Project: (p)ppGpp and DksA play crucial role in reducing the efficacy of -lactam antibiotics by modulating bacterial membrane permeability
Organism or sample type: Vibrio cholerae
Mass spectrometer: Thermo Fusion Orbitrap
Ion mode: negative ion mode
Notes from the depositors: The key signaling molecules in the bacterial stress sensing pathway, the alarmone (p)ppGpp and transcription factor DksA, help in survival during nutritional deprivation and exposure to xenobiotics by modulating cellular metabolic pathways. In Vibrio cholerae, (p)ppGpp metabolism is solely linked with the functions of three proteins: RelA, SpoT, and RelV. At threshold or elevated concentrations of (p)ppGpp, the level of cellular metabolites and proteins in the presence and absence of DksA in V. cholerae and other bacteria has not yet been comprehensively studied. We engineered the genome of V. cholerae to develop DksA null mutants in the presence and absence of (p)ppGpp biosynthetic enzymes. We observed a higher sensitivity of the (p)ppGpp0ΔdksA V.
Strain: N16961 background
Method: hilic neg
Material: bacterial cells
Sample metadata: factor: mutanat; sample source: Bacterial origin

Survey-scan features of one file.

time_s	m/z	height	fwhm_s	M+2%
1196	418.7815	6.3e3	20	-
1198	158.9700	5.4e4	27	-
1198	236.9186	1.9e4	83	-
1198	396.8388	6.0e3	76	-
1198	470.7899	5.4e3	57	-
1198	172.1059	5.3e3	25	-
1200	270.8588	4.2e4	755	-
1200	350.8697	1.7e4	58	-
1200	444.7477	6.0e3	76	-
1201	134.9255	2.8e4	28	-
1201	336.8366	6.7e3	71	-
1201	434.7947	5.5e3	64	-
1201	159.9922	5.1e3	103	-
1203	98.9667	5.3e4	71	-
1203	272.8562	1.9e4	145	-
1203	432.8154	1.1e4	51	-
1203	318.8644	1.1e4	80	-
1203	264.8429	1.0e4	71	-
1203	142.9960	9.1e3	32	-
1203	348.7863	8.5e3	98	-
1203	468.7922	8.0e3	64	-
1203	492.7716	5.4e3	80	-
1205	160.9493	2.1e4	74	-
1205	370.8150	1.7e4	67	-
1205	424.8023	1.3e4	99	-
1205	254.8907	8.6e3	73	-
1205	378.8856	6.6e3	58	-
1205	416.8413	6.0e3	82	-
1207	428.7916	9.2e3	101	-
1207	426.8007	6.4e3	64	-
1207	485.2045	5.9e3	55	-
1208	328.8228	1.3e4	94	-
1208	408.8284	1.1e4	73	-
1208	566.7696	6.3e3	60	-
1208	296.8175	5.5e3	51	-
1208	568.7665	5.3e3	12	-
1210	372.8126	1.0e4	98	-
1210	180.8400	8.6e3	67	-
1210	311.2958	5.2e3	9	-
1210	108.0213	5.1e3	20	-
1210	111.0086	4.8e3	11	-
1212	442.7684	1.5e4	106	-
1212	136.9225	1.3e4	131	-
1212	392.7971	7.9e3	78	-
1212	394.7946	6.4e3	80	-
1212	588.7514	6.1e3	101	-
1214	312.8488	9.1e3	80	-
1214	524.7715	7.9e3	73	-
1214	522.7793	7.4e3	51	-
1214	564.7068	5.5e3	73	-
1214	508.7274	5.0e3	57	-
1216	482.7609	7.9e3	53	-
1216	484.7586	6.0e3	96	-
1216	372.8312	5.0e3	48	-
1217	360.3121	5.2e4	11	-
1217	326.8252	2.4e4	98	-
1217	146.0457	1.2e4	14	-
1217	346.2965	6.8e3	11	-
1219	312.7914	1.0e4	83	-
1219	498.7350	6.9e3	96	-
1219	298.8618	5.9e3	80	-
1219	274.8541	5.1e3	74	-
1219	360.7394	5.1e3	71	-
1221	506.7479	9.1e3	67	-
1221	410.8262	5.6e3	83	-
1223	135.8947	1.0e4	92	-
1223	386.7814	8.5e3	53	-
1224	215.0328	5.1e3	18	-
1226	334.8384	2.1e4	85	-
1226	426.7938	8.2e3	85	-
1228	228.8481	3.5e4	94	-
1228	272.8381	1.8e4	94	-
1228	220.8873	1.3e4	66	-
1228	384.7839	8.5e3	101	-
1228	544.7223	7.3e3	78	-
1228	600.7025	5.4e3	43	-
1228	196.9834	5.0e3	44	-
1230	310.8513	1.6e4	92	-
1230	408.7710	1.2e4	90	-
1230	506.8055	8.1e3	90	-
1230	466.7295	6.7e3	87	-
1230	171.0673	6.3e3	18	-
1230	336.8177	5.5e3	53	-
1230	540.6626	4.9e3	57	-
1232	158.9700	5.1e4	23	-
1232	114.9801	5.1e4	94	-
1232	161.9445	1.5e4	135	-
1232	482.7036	7.9e3	76	-
1232	484.7010	7.6e3	82	-
1232	372.7944	5.4e3	67	-
1233	236.8613	4.1e4	85	-
1233	230.8403	1.9e4	110	-
1233	230.8453	1.4e4	96	-
1233	238.8594	1.3e4	74	-
1233	502.7244	8.5e3	66	-
1233	121.0395	5.8e3	119	-
1233	93.0092	5.0e3	62	-
1235	344.7913	2.7e4	124	-
1235	346.7887	2.2e4	112	-
1235	310.7939	1.8e4	89	-
1235	400.7579	1.3e4	90	-
1235	410.7687	9.7e3	90	-
1235	212.9573	9.3e3	66	-
1235	402.7495	6.5e3	136	-
1235	446.7452	6.5e3	48	-
1235	476.6878	5.9e3	28	-
1237	116.9594	1.4e4	85	-
1237	330.8147	1.2e4	112	-
1237	134.9444	7.9e3	90	-
1237	458.7998	6.7e3	103	-
1237	542.6598	6.6e3	96	-
1237	508.7456	6.3e3	66	-
1237	582.6782	6.1e3	94	-
1237	118.9181	5.6e3	117	-
1237	580.6805	5.0e3	62	-
1239	94.9804	2.0e4	151	-
1239	169.8771	1.0e4	50	-
1239	460.7139	6.6e3	105	-
1239	576.6577	5.9e3	37	-
1240	92.9278	3.8e4	50	-
1240	444.7659	1.6e4	103	-
1240	328.8174	1.5e4	117	-
1240	402.7558	8.9e3	119	-
1240	386.7240	7.4e3	101	-
1240	490.7741	7.3e3	96	-
1240	384.7266	7.1e3	92	-
1240	566.7043	5.7e3	87	-
1240	160.9681	5.1e3	83	-
1242	294.8200	8.1e3	71	-
1242	516.7010	7.2e3	66	-
1242	238.9108	5.0e3	64	-
1244	134.9255	4.0e4	76	-
1244	100.9645	6.1e3	25	-
1244	438.7501	5.1e3	62	-
1244	444.6824	4.9e3	50	-
1246	520.6778	6.5e3	97	-
1246	558.6336	6.5e3	87	-
1247	158.9700	4.0e4	30	-
1247	378.7109	7.1e3	105	-
1247	418.7814	7.0e3	67	-
1247	92.9327	6.7e3	128	-
1247	362.7368	5.6e3	55	-
1249	420.7213	1.7e4	108	-
1249	212.8741	1.6e4	105	-
1249	288.8040	8.1e3	90	-
1249	274.8355	7.9e3	106	-
1249	436.7525	7.6e3	105	-
1249	108.0214	6.7e3	30	-
1249	420.7787	5.9e3	85	-
1249	594.6287	5.1e3	9	-
1251	418.7240	1.3e4	99	-
1251	286.8068	9.7e3	87	-
1251	348.7679	9.3e3	99	-
1251	250.8091	8.2e3	113	-
1251	468.7270	5.9e3	90	-
1251	556.6362	5.3e3	51	-
1253	92.9278	4.8e4	12	-
1253	90.9357	1.8e4	119	-
1253	136.9414	5.4e3	82	-
1253	394.7368	5.2e3	105	-
1255	304.7781	1.4e4	108	-
1255	322.8015	7.4e3	151	-
1255	534.6462	6.2e3	62	-
1255	500.7288	6.0e3	73	-
1255	592.6310	5.6e3	78	-
1256	159.9652	1.9e4	128	-
1256	346.7706	1.4e4	89	-
1256	422.7187	8.1e3	108	-
1256	320.8042	7.4e3	145	-
1256	340.7729	6.1e3	163	-
1258	248.8114	3.1e4	115	-
1258	324.7415	1.5e4	110	-
1258	304.7729	1.4e4	94	-
1258	518.6983	1.0e4	80	-
1258	474.6904	6.8e3	76	-
1258	108.0212	6.8e3	14	-
1258	496.6333	5.5e3	74	-
1260	322.7441	3.2e4	103	-
1260	302.7808	1.8e4	101	-
1260	232.8374	1.4e4	103	-
1260	492.6566	7.5e3	112	-
1260	161.0454	5.1e3	28	-
1262	574.6640	5.2e3	35	-
1263	404.7470	1.0e4	90	-
1263	117.9546	9.3e3	124	-
1263	406.7447	6.7e3	34	-
1263	434.7553	6.4e3	108	-
1263	480.6772	5.9e3	57	-
1263	690.5253	4.9e3	35	-
1263	458.6591	4.8e3	59	-
1265	246.8142	3.8e4	128	-
1265	398.7314	5.3e3	71	-
1267	306.7701	1.5e4	92	-
1267	102.0195	6.2e3	73	-
1267	460.6566	6.2e3	80	-
1269	400.6716	6.5e3	69	-
1269	380.7087	4.9e3	30	-
1271	496.6513	8.0e3	96	-
1271	213.1860	7.4e3	163	-
1271	74.9617	6.0e3	122	-
1271	520.6959	5.9e3	55	-
1271	498.6305	5.5e3	48	-
1271	131.0712	4.8e3	53	-
1272	94.9249	4.2e4	46	-
1272	127.0011	3.5e4	115	-
1272	336.7782	1.0e4	108	-
1274	376.7134	8.7e3	64	-
1274	534.5893	6.6e3	34	-
1274	382.7001	6.4e3	112	-
1274	592.5481	5.2e3	27	-
1274	510.6018	4.9e3	35	-
1274	404.9524	4.9e3	18	-
1276	157.1233	4.7e4	128	-
1276	524.5495	5.5e3	16	-
1278	396.6767	2.0e4	94	-
1278	468.6121	1.1e4	83	-
1278	456.6324	1.0e4	74	-
1278	650.5077	5.7e3	11	-
1278	436.6693	5.5e3	76	-
1279	452.6439	7.5e3	58	-
1279	108.0215	6.7e3	41	-
1279	378.7052	6.0e3	128	-
1279	450.6169	5.6e3	83	-
1279	324.7986	5.6e3	14	-
1281	394.6794	1.4e4	90	-
1281	554.6101	9.1e3	30	-
1281	552.6133	8.6e3	90	-
1281	550.6200	5.8e3	62	-
1281	470.6665	5.2e3	66	-
1281	546.5971	5.2e3	21	-
1283	570.5838	6.5e3	108	-
1283	434.6719	6.5e3	30	-
1285	470.6093	1.8e4	94	-
1285	474.6040	8.7e3	78	-
1285	396.7341	8.2e3	140	-
1285	100.9644	5.3e3	51	-
1285	566.5894	5.3e3	48	-
1286	296.9189	5.8e3	25	-
1288	478.6796	9.8e3	74	-
1288	308.7675	7.3e3	92	-
1288	143.9155	5.5e3	60	-
1290	494.6538	1.3e4	55	-
1290	568.5863	8.8e3	67	-
1290	548.5367	8.5e3	80	-
1290	169.8770	7.4e3	12	-
1290	171.0676	5.3e3	11	-
1290	488.6378	5.1e3	21	-
1290	674.4396	4.9e3	30	-
1292	662.4590	6.8e3	101	-
1292	194.9059	5.6e3	53	-
1294	320.7469	2.8e4	99	-
1294	398.6740	1.5e4	89	-
1294	298.1564	5.5e3	39	-
1294	387.2754	5.1e3	87	-
1295	195.8108	6.1e4	18	-
1295	154.9472	6.0e3	44	-
1295	664.4544	5.4e3	30	-
1295	630.5219	5.1e3	46	-
1297	123.0562	7.1e3	41	-
1297	376.6843	6.7e3	71	-
1297	458.7165	5.9e3	96	-
1297	341.7501	5.4e3	37	-
1297	646.4964	5.1e3	25	-
1299	145.1122	5.4e3	55	-
1299	80.9166	4.8e3	23	-
1301	588.5249	5.5e3	27	-
1301	145.0869	4.9e3	44	-
1302	532.5628	6.0e3	64	-
1302	144.9543	5.0e3	28	-
1304	280.8876	9.8e3	64	-
1304	524.5492	6.2e3	48	-
1306	542.5449	5.8e3	34	-
1308	538.5258	8.9e3	37	-
1308	318.7256	6.8e3	112	-
1311	155.8655	5.5e3	35	-
1313	719.4870	8.2e3	27	-
1313	193.8156	6.3e3	66	-
1313	458.6300	5.7e3	35	-
1313	480.6771	4.9e3	27	-
1315	128.9594	4.2e4	30	-
1315	544.5419	1.2e4	66	-
1315	658.4662	7.7e3	82	-
1317	201.8020	1.1e4	57	-
1317	354.8202	7.5e3	69	-
1317	108.0214	6.6e3	21	-
1317	296.9189	5.7e3	66	-
1318	118.9306	5.0e4	30	-
1318	436.6693	5.0e3	14	-
1320	332.7730	5.6e3	51	-
1320	750.3672	5.4e3	18	-
1322	598.4810	5.9e3	50	-
1322	330.7757	4.9e3	57	-
1324	528.5681	8.8e3	96	-
1324	169.8771	7.4e3	53	-
1324	100.9645	5.1e3	12	-
1325	161.0454	5.0e3	32	-
1325	206.1632	4.8e3	25	-
1325	118.9181	4.8e3	23	-
1327	464.5874	6.0e3	20	-
1327	400.6715	5.0e3	25	-
1327	159.1025	4.8e3	18	-
1329	416.8476	5.5e3	105	-
1329	187.0976	5.4e3	44	-
1336	108.0214	7.7e3	37	-
1338	291.0275	5.3e3	20	-
1338	145.0869	4.9e3	37	-
1343	478.6797	6.1e3	14	-
1345	96.9696	5.8e4	7	-
1345	207.1391	5.9e3	131	-
1345	674.4392	5.4e3	44	-
1347	766.3110	6.4e3	30	-
1349	618.4747	7.0e3	89	-
1349	154.0369	5.4e3	48	-
1356	760.3206	5.8e3	11	-
1357	111.0198	4.7e4	96	-
1359	101.9807	4.8e3	25	-
1368	162.8390	5.9e4	66	-
